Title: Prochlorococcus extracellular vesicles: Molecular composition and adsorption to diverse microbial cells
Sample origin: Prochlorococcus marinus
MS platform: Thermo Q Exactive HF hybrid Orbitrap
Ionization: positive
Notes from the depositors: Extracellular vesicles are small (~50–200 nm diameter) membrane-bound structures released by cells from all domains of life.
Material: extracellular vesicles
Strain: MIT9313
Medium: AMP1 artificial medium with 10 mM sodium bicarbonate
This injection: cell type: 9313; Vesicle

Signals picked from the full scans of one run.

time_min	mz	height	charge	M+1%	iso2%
23.43	795.739	1.2e6	-	-	-
23.43	865.286	7.8e5	-	-	-
23.43	253.932	6.9e5	-	-	-
23.45	354.895	9.5e6	-	-	-
23.45	742.757	4.5e6	1	11	-
23.45	526.833	3.7e6	-	-	-
23.45	381.878	1.7e6	-	-	-
23.45	248.931	1.7e6	-	-	-
23.45	866.758	1.4e6	-	-	-
23.45	749.803	1.4e6	1	10	-
23.45	528.888	1.4e6	-	-	-
23.45	700.767	1.2e6	1	12	-
23.45	845.757	1.2e6	-	-	-
23.45	751.775	1.1e6	-	-	-
23.45	812.305	9.6e5	-	-	-
23.45	770.313	9.4e5	-	-	-
23.45	488.869	7.5e5	-	-	-
23.45	827.741	6.7e5	-	-	-
23.46	853.794	3.6e6	-	-	-
23.46	873.803	2.7e6	-	-	-
23.46	875.775	1.8e6	-	-	-
23.46	791.794	1.7e6	-	-	-
23.46	447.850	1.7e6	1	34	-
23.46	549.869	1.7e6	-	-	-
23.46	695.851	1.7e6	-	-	-
23.46	762.766	1.2e6	-	-	-
23.46	739.815	1.1e6	-	-	-
23.46	718.802	1.0e6	-	-	-
23.46	382.878	9.6e5	-	-	-
23.46	890.709	9.0e5	-	-	-
23.46	896.286	8.9e5	-	-	-
23.46	699.799	8.2e5	-	-	-
23.46	863.815	7.3e5	-	-	-
23.46	805.761	7.1e5	-	-	-
23.46	142.967	5.9e5	-	-	-
23.48	801.815	1.8e6	-	-	-
23.48	98.072	1.7e6	-	-	-
23.48	753.748	1.1e6	-	-	-
23.48	169.949	1.1e6	-	-	-
23.48	866.724	7.6e5	-	-	-
23.48	443.904	6.6e5	-	-	-
23.49	837.729	1.9e6	-	-	-
23.49	815.748	1.4e6	-	-	-
23.49	855.766	1.3e6	-	-	-
23.49	779.833	1.3e6	-	-	-
23.49	784.743	1.1e6	-	-	-
23.49	550.869	1.0e6	-	-	-
23.49	823.295	6.5e5	-	-	-
23.51	804.759	5.4e6	-	-	-
23.51	760.793	4.2e6	-	-	-
23.51	864.783	2.7e6	-	-	-
23.51	341.885	2.2e6	-	-	-
23.51	848.721	1.8e6	-	-	-
23.51	659.778	1.4e6	-	-	-
23.51	801.313	1.1e6	-	-	-
23.51	721.779	6.6e5	-	-	-
23.51	531.833	6.6e5	-	-	-
23.52	106.972	3.4e6	-	-	-
23.52	527.887	2.6e6	-	-	-
23.52	824.764	1.1e6	-	-	-
23.52	253.962	9.8e5	-	-	-
23.52	854.796	5.9e5	-	-	-
23.54	764.739	7.9e6	-	-	-
23.54	895.785	2.7e6	-	-	-
23.54	678.772	1.9e6	-	-	-
23.54	297.921	1.4e6	-	-	-
23.54	793.766	1.3e6	-	-	-
23.54	822.742	9.8e5	-	-	-
23.54	696.852	9.2e5	-	-	-
23.54	593.806	9.2e5	-	-	-
23.54	759.322	8.4e5	2	56	-
23.54	897.757	7.4e5	-	-	-
23.54	275.939	6.3e5	-	-	-
23.55	769.812	3.0e6	-	-	-
23.55	727.821	2.4e6	-	-	-
23.55	780.801	2.3e6	-	-	-
23.55	707.811	1.2e6	-	-	-
23.55	740.783	1.1e6	-	-	-
23.55	835.757	1.1e6	-	-	-
23.55	594.804	9.6e5	-	-	-
23.55	615.814	7.5e5	-	-	-
23.55	634.819	5.8e5	-	-	-
23.57	276.914	2.0e6	-	-	-
23.57	705.839	1.9e6	-	-	-
23.57	729.793	1.1e6	1	11	-
23.57	687.802	9.7e5	-	-	-
23.57	868.730	7.4e5	-	-	-
23.58	442.901	1.1e7	-	-	-
23.58	822.793	7.6e6	1	12	-
23.58	698.766	5.9e6	-	-	-
23.58	782.775	5.4e6	1	13	-
23.58	844.775	3.0e6	-	-	-
23.58	711.757	2.2e6	-	-	-
23.58	802.781	1.5e6	-	-	-
23.58	870.703	1.4e6	-	-	-
23.58	844.723	1.2e6	-	-	-
23.58	843.304	1.2e6	2	62	-
23.58	859.712	8.5e5	-	-	-
23.58	765.742	8.3e5	-	-	-
23.58	656.802	7.9e5	-	-	-
23.58	832.314	7.1e5	2	91	-
23.60	128.954	5.1e8	1	1	-
23.60	274.910	1.2e8	-	-	-
23.60	234.918	1.2e8	1	3	-
23.60	168.946	8.3e7	-	-	-
23.60	340.882	5.6e7	-	-	-
23.60	318.900	4.6e7	-	-	-
23.60	380.874	4.2e7	-	-	-
23.60	446.846	3.3e7	-	-	-
23.60	208.938	3.3e7	-	-	-
23.60	486.839	2.8e7	1	6	-
23.60	402.882	2.6e7	1	5	-
23.60	552.810	2.4e7	-	-	-
23.60	252.928	2.3e7	-	-	-
23.60	548.865	2.3e7	-	-	-
23.60	424.864	2.2e7	-	-	-
23.60	314.902	2.0e7	1	3	2
23.60	464.883	2.0e7	-	-	-
23.60	632.847	2.0e7	1	10	-
23.60	486.864	1.9e7	1	7	-
23.60	716.830	1.8e7	1	12	-
23.60	694.848	1.7e7	-	-	-
23.60	570.847	1.6e7	-	-	-
23.60	658.775	1.5e7	-	-	-
23.60	420.867	1.4e7	1	5	-
23.60	654.829	1.4e7	-	-	-
23.60	592.803	1.2e7	-	-	-
23.60	508.847	1.1e7	-	-	-
23.60	636.793	1.1e7	-	-	-
23.60	676.811	9.8e6	1	10	-
23.60	592.829	9.5e6	1	9	-
23.60	530.829	9.1e6	-	-	-
23.60	738.812	9.0e6	-	-	-
23.60	614.811	8.8e6	-	-	-
23.60	358.892	8.3e6	-	-	-
23.60	698.794	7.8e6	-	-	-
23.60	720.775	6.8e6	-	-	-
23.60	826.739	4.9e6	-	-	-
23.60	758.821	3.2e6	-	-	-
23.60	398.885	2.5e6	-	-	-
23.60	408.869	1.7e6	-	-	-
23.60	342.898	1.6e6	-	-	-
23.60	889.748	1.4e6	-	-	-
23.60	771.784	1.3e6	-	-	-
23.60	885.296	1.0e6	2	139	-
23.60	877.748	9.6e5	-	-	-
23.60	888.708	8.8e5	-	-	-
23.60	773.757	7.5e5	-	-	-
23.60	656.834	7.3e5	-	-	-
23.60	466.887	7.2e5	-	-	-
23.60	660.782	6.3e5	-	-	-
23.61	296.918	3.9e7	-	-	-
23.61	526.883	3.5e7	-	-	-
23.61	380.900	3.3e7	-	-	-
23.61	610.865	1.8e7	1	10	-
23.61	358.918	1.3e7	-	-	-
23.61	778.830	1.1e7	-	-	-
23.61	884.794	8.7e6	1	16	-
23.61	862.813	5.2e6	-	-	-
23.61	320.904	1.0e6	-	-	-
23.61	170.950	8.0e5	-	-	-
23.61	857.738	7.9e5	-	-	-
23.63	800.812	1.5e7	-	-	-
23.63	842.803	4.8e6	-	-	-
23.63	811.803	3.4e6	1	17	-
23.63	789.821	2.7e6	1	15	-
23.63	831.812	2.5e6	1	26	-
23.63	747.830	2.3e6	1	18	-
23.63	685.829	1.7e6	-	-	-
23.63	674.838	1.7e6	1	10	-
23.63	813.775	1.4e6	-	-	-
23.63	696.820	1.4e6	-	-	-
23.63	667.794	1.2e6	-	-	-
23.63	886.761	1.1e6	-	-	-
23.63	643.838	1.1e6	-	-	-
23.63	709.784	1.0e6	-	-	-
23.63	382.903	9.1e5	-	-	-
23.63	874.305	8.5e5	-	-	-
23.63	748.332	8.5e5	2	47	-
23.63	572.851	7.2e5	-	-	-
23.63	612.838	6.6e5	-	-	-
23.63	790.322	6.6e5	2	62	-
23.63	761.796	6.5e5	-	-	-
23.63	621.856	6.2e5	-	-	-
23.64	212.936	8.7e6	-	-	-
23.64	625.787	1.6e6	-	-	-
23.64	665.820	9.5e5	-	-	-
23.64	645.811	6.2e5	-	-	-
23.69	169.980	1.3e7	-	-	-
23.69	209.972	5.0e6	1	5	-
23.69	620.798	8.7e5	-	-	-
23.69	186.956	8.2e5	-	-	-
23.70	612.870	9.3e5	-	-	-
23.70	298.922	7.8e5	-	-	-
23.72	342.886	1.2e6	-	-	-
23.72	488.843	8.9e5	-	-	-
23.72	728.322	6.1e5	2	64	-
23.73	319.903	1.8e6	-	-	-
23.73	509.851	7.3e5	-	-	-
23.75	274.936	1.6e7	-	-	-
23.75	465.887	1.2e6	-	-	-
23.76	105.043	2.5e7	1	5	-
23.76	147.998	2.6e6	-	-	-
23.76	104.009	1.5e6	-	-	-
23.76	425.868	1.2e6	-	-	-
23.79	663.847	1.1e6	-	-	-
23.79	872.773	8.7e5	-	-	-
23.79	541.819	6.2e5	-	-	-
23.81	802.820	6.1e5	-	-	-
23.84	766.808	1.6e6	-	-	-
23.85	839.801	9.6e5	-	-	-
23.85	634.851	9.5e5	-	-	-
23.87	850.791	1.7e6	1	28	-
23.88	808.799	1.7e6	-	-	-
23.88	797.809	1.0e6	-	-	-
23.88	359.922	7.8e5	-	-	-
23.91	130.958	3.5e6	-	-	-
23.91	735.808	1.0e6	-	-	-
23.91	881.792	7.9e5	-	-	-
23.92	845.715	6.8e5	-	-	-
23.97	819.790	1.5e6	-	-	-
23.97	746.799	9.1e5	-	-	-
23.97	682.826	6.8e5	-	-	-
23.97	317.916	6.5e5	-	-	-
23.97	251.944	6.1e5	-	-	-
23.98	777.800	1.8e6	-	-	-
23.98	861.781	1.3e6	-	-	-
23.98	841.772	9.9e5	-	-	-
23.98	788.791	9.1e5	-	-	-
23.98	693.817	6.9e5	-	-	-
23.98	768.781	6.5e5	-	-	-
23.98	869.768	6.2e5	-	-	-
23.98	823.736	6.1e5	-	-	-
23.98	128.576	5.9e5	-	-	-
24.00	798.750	1.3e6	-	-	-
24.00	852.762	8.6e5	-	-	-
24.00	834.725	7.5e5	-	-	-
24.00	799.781	6.8e5	-	-	-
24.03	724.817	1.2e6	-	-	-
24.03	892.782	1.2e6	-	-	-
24.03	830.781	1.1e6	-	-	-
24.03	858.776	9.8e5	-	-	-
24.03	755.819	8.4e5	-	-	-
24.03	713.826	7.3e5	-	-	-
24.03	883.763	5.9e5	-	-	-
24.04	820.733	1.6e6	-	-	-
24.04	803.725	7.3e5	-	-	-
24.04	719.744	7.1e5	-	-	-
24.06	714.738	1.7e6	-	-	-
24.07	502.813	7.4e6	1	5	8
24.07	568.784	7.4e6	1	7	9
24.07	816.786	4.2e6	1	14	-
24.07	674.749	4.2e6	-	-	-
24.07	608.777	3.9e6	-	-	-
24.07	652.767	2.9e6	-	-	-
24.07	630.785	2.8e6	-	-	-
24.07	794.804	2.6e6	1	10	-
24.07	838.767	2.5e6	-	-	-
24.07	780.713	2.3e6	-	-	-
24.07	736.750	2.0e6	-	-	-
24.07	758.732	1.3e6	-	-	-
24.07	842.714	1.2e6	-	-	-
24.07	776.768	1.1e6	-	-	-
24.07	878.787	1.0e6	-	-	-
24.07	827.778	8.8e5	-	-	-
24.07	774.794	8.4e5	-	-	-
24.07	860.749	8.0e5	-	-	-
24.07	785.786	7.6e5	-	-	-
24.09	396.848	1.5e7	1	4	7
24.09	462.820	8.6e6	1	6	7
24.09	564.839	6.6e6	1	7	12
24.09	648.821	5.8e6	1	11	10
24.09	732.804	5.2e6	1	12	10
24.09	502.839	5.2e6	1	7	12
24.09	626.839	5.2e6	1	8	11
24.09	440.838	5.0e6	-	-	-
24.09	586.821	4.2e6	1	7	9
24.09	710.822	4.2e6	1	10	13
24.09	436.841	4.1e6	-	-	-
24.09	670.804	3.9e6	1	12	10
24.09	524.821	3.0e6	-	-	-
24.09	754.786	2.8e6	-	-	-
24.09	692.785	2.7e6	-	-	-
24.09	608.803	2.6e6	-	-	-
24.09	546.803	2.5e6	-	-	-
24.09	714.770	2.1e6	-	-	-
24.09	796.687	1.4e6	-	-	-
24.09	374.867	9.2e5	-	-	-
24.09	774.705	6.6e5	-	-	-
24.10	290.884	3.6e7	1	2	6
24.10	356.856	1.7e7	1	3	6
24.10	334.874	1.4e7	1	3	6
24.10	542.857	1.1e7	1	8	9
24.10	396.874	8.2e6	1	6	-
24.10	418.856	6.4e6	1	5	5
24.10	330.877	6.2e6	-	-	-
24.10	480.857	6.1e6	1	6	9
24.10	584.758	3.6e6	-	-	-
24.10	458.875	3.3e6	-	-	-
24.10	374.892	2.9e6	-	-	-
24.10	690.723	2.0e6	-	-	-
24.10	832.760	2.0e6	-	-	-
24.10	624.751	1.7e6	-	-	-
24.10	624.777	1.7e6	-	-	-
24.10	668.742	1.5e6	-	-	-
24.10	770.759	1.3e6	-	-	-
24.10	810.777	1.1e6	-	-	-
24.10	370.869	1.1e6	-	-	-
24.10	854.741	9.7e5	-	-	-
24.10	730.746	9.6e5	-	-	-
24.10	752.723	8.9e5	-	-	-
24.10	730.710	8.6e5	-	-	-
24.10	836.707	7.8e5	-	-	-
24.10	814.722	7.4e5	-	-	-
24.10	858.689	6.2e5	-	-	-
24.12	250.892	3.5e7	1	2	6
24.12	312.892	9.5e6	1	3	6
24.12	224.912	8.4e6	-	-	-
24.12	412.823	7.0e6	-	-	-
24.12	268.902	6.9e6	-	-	-
24.12	478.794	4.6e6	-	-	-
24.12	518.787	3.7e6	-	-	-
24.12	228.910	3.7e6	-	-	-
24.12	664.796	2.8e6	-	-	-
24.12	748.778	2.8e6	1	10	13
24.12	518.813	2.7e6	-	-	-
24.12	642.814	2.5e6	1	9	-
24.12	456.813	2.3e6	-	-	-
24.12	726.796	2.2e6	-	-	-
24.12	686.778	2.0e6	-	-	-
24.12	602.795	1.8e6	-	-	-
24.12	452.816	1.7e6	-	-	-
24.12	540.795	1.5e6	-	-	-
24.12	646.759	1.4e6	-	-	-
24.12	708.759	1.4e6	-	-	-
24.12	562.778	1.3e6	-	-	-
24.12	706.697	1.1e6	-	-	-
24.12	414.821	1.0e6	-	-	-
24.12	684.714	9.1e5	-	-	-
24.12	640.725	7.0e5	-	-	-
24.12	812.662	6.9e5	-	-	-
24.12	226.911	6.3e5	-	-	-
24.12	520.811	5.9e5	-	-	-
24.13	144.927	1.3e8	1	1	8
24.13	184.920	2.6e7	1	1	7
24.13	372.830	8.4e6	1	4	15
24.13	350.848	6.8e6	-	-	-
24.13	558.831	6.0e6	1	7	16
24.13	580.813	3.8e6	1	7	19
24.13	496.831	3.1e6	-	-	-
24.13	290.910	3.0e6	-	-	-
24.13	434.830	2.9e6	-	-	-
24.13	494.768	2.7e6	-	-	-
24.13	346.850	2.1e6	-	-	-
24.13	600.733	1.9e6	-	-	-
24.13	702.752	1.2e6	-	-	-
24.13	185.954	1.2e6	-	-	-
24.13	414.846	1.1e6	-	-	-
24.13	352.845	1.0e6	-	-	-
24.13	618.768	1.0e6	-	-	-
24.13	556.769	8.3e5	-	-	-
24.13	786.734	8.1e5	-	-	-
24.13	662.734	8.0e5	-	-	-
24.13	640.751	7.6e5	-	-	-
24.13	724.732	7.5e5	-	-	-
24.13	468.790	7.1e5	-	-	-
24.13	578.752	7.1e5	-	-	-
24.13	496.767	6.6e5	-	-	-
24.13	722.670	6.2e5	-	-	-
24.15	306.858	1.6e7	1	2	14
24.15	412.848	4.0e6	-	-	-
24.15	474.849	2.1e6	-	-	-
24.15	680.770	1.9e6	-	-	-
24.15	534.761	1.7e6	-	-	-
24.15	472.788	1.0e6	-	-	-
24.15	80.954	9.3e5	-	-	-
24.15	430.795	7.7e5	-	-	-
24.15	718.725	6.0e5	-	-	-
24.16	266.866	2.1e7	1	3	14
24.16	322.832	5.9e6	-	-	-
24.16	328.866	5.1e6	1	4	15
24.16	388.804	4.1e6	-	-	-
24.16	574.805	3.5e6	1	8	24
24.16	428.796	3.5e6	-	-	-
24.16	366.822	2.7e6	-	-	-
24.16	240.886	2.4e6	-	-	-
24.16	596.787	2.3e6	-	-	-
24.16	284.876	2.2e6	-	-	-
24.16	428.822	2.2e6	-	-	-
24.16	244.884	2.0e6	-	-	-
24.16	512.805	1.7e6	-	-	-
24.16	390.866	1.6e6	-	-	-
24.16	590.779	1.5e6	-	-	-
24.16	658.788	1.4e6	-	-	-
24.16	404.778	1.3e6	-	-	-
24.16	324.830	1.3e6	-	-	-
24.16	490.823	1.3e6	-	-	-
24.16	444.770	1.3e6	-	-	-
24.16	534.786	1.2e6	-	-	-
24.16	450.805	1.2e6	-	-	-
